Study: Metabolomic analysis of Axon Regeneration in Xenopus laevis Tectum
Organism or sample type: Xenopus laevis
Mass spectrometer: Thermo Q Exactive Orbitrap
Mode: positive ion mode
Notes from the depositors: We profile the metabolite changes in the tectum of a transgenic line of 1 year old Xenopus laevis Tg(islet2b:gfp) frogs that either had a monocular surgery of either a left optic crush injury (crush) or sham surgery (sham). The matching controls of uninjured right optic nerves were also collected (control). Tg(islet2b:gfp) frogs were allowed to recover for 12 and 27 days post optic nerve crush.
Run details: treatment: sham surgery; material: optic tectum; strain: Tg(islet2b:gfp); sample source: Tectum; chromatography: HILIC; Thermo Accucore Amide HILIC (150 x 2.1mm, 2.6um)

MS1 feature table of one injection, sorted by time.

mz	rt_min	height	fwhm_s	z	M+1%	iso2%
329.1716	14.98	7.6e4	5	-	-	-
196.1441	14.98	7.5e4	5	-	-	-
495.0892	14.98	7.3e4	6	-	-	-
162.1274	14.98	7.2e4	6	-	-	-
405.2602	14.98	6.8e4	4	-	-	-
481.2608	14.98	6.8e4	5	-	-	-
242.2473	14.98	6.8e4	6	-	-	-
403.1923	14.98	6.7e4	5	-	-	-
372.2583	14.98	6.7e4	5	-	-	-
387.0862	14.98	6.7e4	6	-	-	-
216.1955	14.98	6.6e4	5	-	-	-
388.3928	14.98	6.5e4	5	-	-	-
244.1903	14.98	6.4e4	6	-	-	-
82.0531	14.98	6.4e4	7	-	-	-
516.3885	14.98	6.3e4	4	-	-	-
230.2110	14.98	6.3e4	5	-	-	-
525.2865	14.98	6.2e4	5	-	-	-
197.1645	14.98	6.2e4	6	-	-	-
129.1021	14.98	6.2e4	6	-	-	-
378.1971	14.98	6.1e4	5	-	-	-
